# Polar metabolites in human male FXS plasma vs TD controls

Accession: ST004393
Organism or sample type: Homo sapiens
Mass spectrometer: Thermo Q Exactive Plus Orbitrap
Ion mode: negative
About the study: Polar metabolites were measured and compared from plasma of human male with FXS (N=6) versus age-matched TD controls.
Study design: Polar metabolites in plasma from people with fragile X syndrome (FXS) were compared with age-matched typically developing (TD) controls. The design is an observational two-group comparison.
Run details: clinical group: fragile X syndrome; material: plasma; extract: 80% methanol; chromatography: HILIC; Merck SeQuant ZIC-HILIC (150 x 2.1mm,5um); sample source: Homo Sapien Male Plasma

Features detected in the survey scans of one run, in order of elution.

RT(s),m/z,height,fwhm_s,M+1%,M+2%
216,87.044,3.3e5,59,-,-
216,93.045,1.9e5,19,-,-
216,176.057,1.9e5,55,-,-
216,174.128,1.7e5,20,-,-
216,227.105,1.7e5,10,-,-
216,188.093,1.5e5,22,-,-
216,97.003,1.5e5,23,-,-
216,201.089,1.2e5,26,-,-
216,218.068,1.2e5,14,-,-
216,253.084,1.0e5,32,-,-
216,178.073,1.0e5,42,-,-
216,117.045,9.5e4,35,-,-
216,197.083,9.3e4,32,-,-
216,193.061,9.3e4,13,-,-
216,144.019,8.9e4,9,-,-
216,219.088,8.9e4,29,-,-
216,119.043,8.1e4,14,-,-
216,150.055,7.9e4,27,-,-
216,154.061,7.8e4,26,-,-
216,238.084,7.7e4,7,-,-
216,73.016,7.5e4,10,-,-
216,121.059,7.4e4,12,-,-
216,122.054,6.6e4,10,-,-
218,99.044,1.1e5,108,-,-
218,151.006,8.1e4,7,-,-
219,133.991,8.1e5,13,-,-
219,138.055,1.3e5,36,-,-
219,272.884,9.3e4,119,-,-
220,241.976,4.2e5,11,6,3
221,144.029,1.4e5,23,-,-
221,194.045,1.2e5,14,-,-
221,152.034,9.8e4,113,-,-
221,89.036,7.7e4,91,-,-
221,125.071,7.7e4,29,-,-
222,177.022,6.4e5,16,12,-
222,147.030,1.8e5,39,-,-
222,100.998,1.3e5,7,-,-
222,115.014,1.2e5,14,-,-
222,79.029,1.2e5,23,-,-
222,172.051,1.1e5,19,-,-
222,115.029,1.0e5,39,-,-
222,84.027,9.9e4,22,-,-
222,127.039,9.8e4,83,-,-
222,123.030,9.5e4,22,-,-
222,124.014,8.9e4,14,-,-
222,168.049,8.7e4,98,-,-
222,190.062,7.5e4,11,-,-
222,94.992,7.2e4,27,-,-
222,294.112,6.7e4,30,-,-
224,76.003,3.5e5,14,-,-
224,111.055,3.0e5,14,-,-
224,283.083,2.8e5,26,11,-
224,104.024,1.2e5,16,-,-
224,92.032,1.1e5,17,-,-
224,137.071,1.1e5,20,-,-
224,137.046,1.1e5,9,-,-
224,170.046,1.0e5,33,-,-
224,84.019,9.4e4,9,-,-
224,220.083,7.3e4,5,-,-
224,216.052,6.5e4,7,-,-
225,123.066,9.3e4,9,-,-
225,132.039,6.9e4,26,-,-
225,154.050,6.8e4,6,-,-
227,243.992,1.2e5,15,-,-
227,149.054,8.3e4,13,-,-
227,95.013,7.4e4,24,-,-
227,141.030,6.8e4,9,-,-
227,162.019,6.5e4,9,-,-
228,79.956,3.6e5,16,-,-
228,132.044,1.2e5,14,-,-
228,139.975,7.3e4,9,-,-
228,446.995,2.1e5,9,20,7
229,213.001,2.0e5,14,-,-
229,463.945,1.7e5,13,21,27
229,233.984,1.2e5,11,-,-
231,155.070,1.1e5,14,-,-
231,154.086,7.4e4,17,-,-
232,261.008,1.2e5,10,-,-
234,99.019,7.4e5,12,-,-
234,125.035,4.7e5,39,-,-
234,76.003,4.5e5,6,-,-
234,114.018,4.5e5,86,-,-
234,135.030,3.2e5,52,-,-
234,146.054,3.0e5,9,-,-
234,148.062,2.1e5,16,-,-
234,98.035,2.0e5,17,-,-
234,185.046,1.9e5,33,-,-
234,137.046,1.8e5,6,-,-
234,100.998,1.7e5,7,-,-
234,223.073,1.7e5,3,-,-
234,104.024,1.6e5,6,-,-
234,100.003,1.6e5,10,-,-
234,115.014,1.5e5,7,-,-
234,79.029,1.4e5,6,-,-
234,180.077,1.3e5,42,-,-
234,84.019,1.2e5,17,-,-
234,76.987,1.2e5,7,-,-
234,123.030,1.2e5,17,-,-
234,218.104,1.1e5,37,-,-
234,121.003,1.1e5,109,-,-
234,94.040,1.1e5,20,-,-
234,135.038,1.1e5,20,-,-
234,73.016,1.1e5,12,-,-
234,192.077,1.1e5,17,-,-
234,190.062,1.1e5,6,-,-
234,158.054,1.1e5,14,-,-
234,96.044,1.0e5,27,-,-
234,189.041,1.0e5,24,-,-
234,217.073,1.0e5,49,-,-
234,149.054,9.7e4,19,-,-
234,227.068,9.1e4,9,-,-
234,129.038,8.7e4,109,-,-
234,174.041,8.3e4,6,-,-
234,186.041,8.1e4,6,-,-
234,187.098,8.1e4,39,-,-
234,254.105,7.7e4,42,-,-
234,126.030,7.5e4,23,-,-
234,141.030,7.5e4,14,-,-
234,121.059,7.3e4,22,-,-
234,92.013,7.2e4,6,-,-
234,214.109,6.5e4,6,-,-
235,94.003,3.4e5,7,-,-
235,179.034,1.9e5,19,-,-
235,125.071,7.8e4,10,-,-
235,175.025,6.6e4,7,-,-
237,136.990,3.2e5,14,-,-
237,257.078,9.2e4,24,-,-
237,258.045,6.6e4,13,-,-
238,107.049,8.8e4,37,-,-
238,155.107,7.5e4,30,-,-
238,378.032,6.3e4,14,14,-
239,167.045,2.5e5,35,-,-
239,164.034,1.2e5,27,-,-
239,207.088,6.8e4,10,-,-
241,164.071,6.4e4,23,-,-
242,312.172,2.2e5,122,-,-
242,556.327,9.7e4,4,-,-
242,143.070,7.8e4,26,-,-
244,153.018,1.7e5,16,-,-
244,222.992,8.4e4,13,-,-
244,190.062,8.4e4,12,-,-
244,106.048,8.3e4,6,-,-
244,187.098,8.0e4,12,-,-
244,139.014,7.7e4,12,-,-
244,215.068,7.3e4,6,-,-
244,192.077,7.1e4,12,-,-
244,186.041,6.9e4,9,-,-
244,90.026,6.9e4,12,-,-
244,125.071,6.4e4,9,-,-
247,227.997,7.8e4,12,-,-
247,153.066,7.2e4,6,-,-
247,208.061,7.2e4,26,-,-
248,170.081,7.2e4,26,-,-
248,206.046,7.2e4,16,-,-
248,105.018,6.8e4,14,-,-
250,149.994,8.2e4,36,-,-
250,123.901,6.9e4,7,-,-
250,200.002,6.6e4,7,-,-
250,313.931,1.2e5,3,-,-
251,89.036,8.2e4,23,-,-
251,236.105,7.1e4,164,-,-
251,292.892,4.6e5,37,-,-
252,286.912,1.6e5,37,-,-
252,195.113,7.5e4,17,-,-
252,288.909,7.3e4,37,-,-
252,94.982,7.3e4,12,-,-
254,210.931,1.3e5,37,-,-
254,234.921,1.2e5,39,-,-
255,220.101,6.5e5,18,18,-
255,189.033,2.6e5,19,-,-
255,140.034,9.4e4,134,-,-
255,94.977,8.0e4,9,-,-
255,311.902,7.9e4,30,-,-
255,154.086,7.1e4,16,-,-
257,92.974,7.2e5,16,-,-
257,155.045,1.5e5,29,-,-
257,207.087,1.3e5,22,-,-
258,132.011,4.4e5,16,-,-
258,305.978,1.8e5,12,-,-
258,303.072,1.7e5,20,13,-
258,123.901,7.2e4,6,-,-
258,190.050,7.0e4,24,-,-
258,172.039,6.9e4,13,-,-
260,155.001,1.7e5,13,-,-
260,340.203,1.0e5,123,-,-
260,370.869,7.8e4,37,-,-
261,195.033,1.7e5,16,-,-
261,252.002,8.5e4,13,-,-
263,119.060,3.1e5,40,-,-
263,166.050,1.1e5,103,-,-
263,131.060,9.0e4,10,-,-
263,278.116,8.0e4,13,-,-
263,144.044,7.9e4,20,-,-
263,160.006,7.0e4,9,-,-
263,90.026,6.6e4,9,-,-
263,206.046,6.5e4,20,-,-
263,216.052,6.4e4,7,-,-
263,105.018,6.4e4,7,-,-
264,310.902,2.9e5,38,-,-
264,136.998,1.2e5,225,-,-
264,147.055,1.1e5,63,-,-
264,293.891,9.7e4,38,-,-
265,221.030,3.8e5,13,-,-
265,180.041,2.2e5,24,-,-
265,233.924,2.0e5,39,-,-
265,472.973,1.2e5,11,21,-
265,392.069,7.7e4,12,-,-
265,110.957,7.7e4,10,-,-
266,294.889,7.3e4,36,-,-
267,108.019,8.0e5,19,-,-
267,95.024,7.6e5,10,-,-
267,162.066,7.3e5,36,-,-
267,177.077,7.2e5,14,-,-
267,172.062,7.1e5,17,-,-
267,110.035,7.0e5,19,-,-
267,189.077,6.9e5,37,-,-
267,149.046,6.8e5,13,-,-
267,146.071,6.7e5,36,-,-
267,187.062,6.6e5,14,-,-
267,173.046,6.5e5,19,-,-
267,146.035,6.2e5,14,-,-
267,173.082,5.8e5,19,-,-
267,213.089,5.7e5,36,-,-
267,138.066,5.5e5,19,-,-
267,202.073,5.4e5,37,-,-
267,94.003,5.4e5,6,-,-
267,119.024,5.2e5,19,-,-
267,160.051,5.1e5,14,-,-
267,158.046,5.0e5,14,-,-
267,116.024,5.0e5,13,-,-
267,133.040,4.9e5,39,-,-
267,76.003,4.7e5,6,-,-
267,108.055,4.7e5,19,-,-
267,190.073,4.7e5,10,-,-
267,225.089,4.5e5,12,-,-
267,150.030,4.3e5,17,-,-
267,152.045,4.2e5,9,-,-
267,135.055,4.1e5,13,-,-
267,96.055,4.1e5,10,-,-
267,134.071,4.1e5,9,-,-
267,184.062,4.1e5,36,-,-
267,164.046,4.0e5,17,-,-
267,214.073,3.9e5,39,-,-
267,185.082,3.8e5,32,-,-
267,183.067,3.8e5,30,-,-
267,201.077,3.7e5,22,-,-
267,138.030,3.6e5,9,-,-
267,222.991,3.6e5,13,4,-
267,97.039,3.5e5,14,-,-
267,196.062,3.4e5,36,-,-
267,212.094,3.3e5,32,-,-
267,120.019,3.3e5,10,-,-
267,159.029,3.3e5,211,-,-
267,147.030,3.2e5,9,-,-
267,203.093,3.1e5,12,-,-
267,89.013,3.1e5,31,-,-
267,96.008,3.1e5,47,-,-
267,228.089,3.1e5,7,-,-
267,174.066,3.0e5,14,-,-
267,158.035,2.9e5,13,-,-
267,164.082,2.9e5,24,-,-
267,200.057,2.9e5,16,-,-
267,166.061,2.9e5,12,-,-
267,115.014,2.9e5,6,-,-
267,211.073,2.8e5,14,-,-
267,98.035,2.7e5,7,-,-
267,135.019,2.7e5,14,-,-
267,158.071,2.6e5,39,-,-
267,169.051,2.6e5,14,-,-
267,199.062,2.4e5,14,-,-
267,205.073,2.4e5,17,-,-
267,151.061,2.4e5,9,-,-
267,178.061,2.3e5,19,-,-
267,155.035,2.3e5,37,-,-
267,176.046,2.3e5,20,-,-
267,199.073,2.2e5,14,-,-
267,203.057,2.2e5,20,-,-
267,140.045,2.1e5,19,-,-
267,239.105,2.1e5,14,-,-
267,229.084,2.1e5,4,-,-
267,97.003,2.1e5,9,-,-
267,243.100,2.0e5,20,-,-
267,177.041,2.0e5,14,-,-
267,241.084,2.0e5,7,-,-
267,188.093,2.0e5,13,-,-
267,142.040,1.9e5,32,-,-
267,104.024,1.9e5,10,-,-
267,230.104,1.9e5,10,-,-
267,137.046,1.9e5,10,-,-
267,162.030,1.9e5,16,-,-
267,100.998,1.9e5,6,-,-
267,226.073,1.9e5,3,-,-
267,149.035,1.8e5,20,-,-
267,115.029,1.8e5,14,-,-
267,84.027,1.8e5,6,-,-
267,218.068,1.8e5,10,-,-
267,108.032,1.8e5,16,-,-
267,144.019,1.7e5,12,-,-
267,217.073,1.7e5,12,-,-
267,187.073,1.7e5,10,-,-
267,227.105,1.7e5,6,-,-
267,201.089,1.7e5,17,-,-
267,224.094,1.7e5,13,-,-
267,84.019,1.7e5,9,-,-
267,219.088,1.6e5,13,-,-
267,167.057,1.6e5,204,-,-
267,115.050,1.6e5,20,-,-
267,170.046,1.6e5,16,-,-
267,240.089,1.6e5,4,-,-
267,213.078,1.5e5,20,-,-
267,117.045,1.5e5,19,-,-
267,223.073,1.5e5,4,-,-
267,232.084,1.5e5,7,-,-
267,190.061,1.5e5,6,-,-
267,230.068,1.5e5,10,-,-
267,94.040,1.4e5,9,-,-
267,106.036,1.4e5,10,-,-
267,141.066,1.4e5,16,-,-
267,172.051,1.4e5,16,-,-
267,79.029,1.4e5,9,-,-
267,257.116,1.4e5,3,-,-
267,180.077,1.3e5,19,-,-
267,93.044,1.3e5,17,-,-
267,123.030,1.3e5,16,-,-
267,174.041,1.3e5,16,-,-
267,189.041,1.2e5,36,-,-
267,269.116,1.2e5,8,-,-
267,178.072,1.2e5,9,-,-
267,137.071,1.1e5,23,-,-
267,126.055,1.1e5,66,-,-
267,244.084,1.1e5,12,-,-
267,95.060,1.1e5,16,-,-
267,149.071,1.1e5,20,-,-
267,240.100,1.1e5,4,-,-
267,264.100,1.1e5,13,-,-
267,266.116,1.0e5,14,-,-
267,246.099,1.0e5,6,-,-
267,222.078,1.0e5,4,-,-
267,242.068,1.0e5,5,-,-
267,220.084,9.9e4,6,-,-
267,215.104,9.8e4,26,-,-
267,197.057,9.5e4,7,-,-
267,123.066,9.3e4,9,-,-
267,126.030,9.2e4,16,-,-
267,259.095,8.8e4,4,-,-
267,231.100,8.7e4,4,-,-
267,153.066,8.6e4,19,-,-
267,170.071,8.5e4,6,-,-
267,282.111,8.5e4,18,-,-
267,234.099,8.3e4,4,-,-
267,239.068,8.2e4,12,-,-
267,253.121,8.1e4,9,-,-
267,245.115,8.0e4,4,-,-
267,165.066,8.0e4,24,-,-
267,238.084,7.5e4,11,-,-
267,238.073,7.4e4,26,-,-
267,226.084,7.2e4,7,-,-
267,168.041,7.1e4,12,-,-
267,281.116,7.1e4,7,-,-
267,215.057,6.9e4,7,-,-
267,195.067,6.8e4,9,-,-
267,256.084,6.8e4,7,-,-
267,268.095,6.7e4,13,-,-
267,271.095,6.6e4,13,-,-
267,270.111,6.6e4,19,-,-
267,139.003,6.3e4,12,-,-
268,174.055,1.7e5,16,-,-
270,188.986,7.9e4,9,-,-
271,94.992,8.4e4,16,-,-
273,208.976,1.9e5,9,-,-
274,79.956,1.4e5,9,-,-
275,94.982,8.8e4,10,-,-
275,123.901,7.8e4,24,-,-
275,149.994,6.4e4,14,-,-
277,88.039,3.7e5,351,-,-
277,223.097,1.2e5,22,-,-
277,197.093,6.9e4,10,-,-
278,171.040,3.8e5,20,-,-
278,203.067,2.0e5,20,-,-
278,170.081,7.4e4,10,-,-
278,165.018,6.4e4,6,-,-
280,166.017,6.8e5,21,-,-
280,171.077,4.9e5,23,-,-
280,127.050,3.8e5,29,-,-
280,182.029,2.8e5,19,-,-
280,239.140,2.6e5,281,-,-
280,164.057,1.1e5,36,-,-
280,190.062,8.3e4,17,-,-
280,107.049,7.6e4,6,-,-
281,130.050,3.9e5,26,-,-
281,130.013,1.2e5,17,-,-
281,154.086,7.7e4,20,-,-
281,250.085,6.9e4,4,-,-
283,169.061,3.1e5,20,-,-
283,113.047,1.7e5,16,-,-
283,132.039,1.4e5,17,-,-
283,212.057,1.1e5,23,-,-
283,79.029,9.1e4,19,-,-
283,226.109,8.8e4,63,-,-
283,207.088,8.4e4,16,-,-
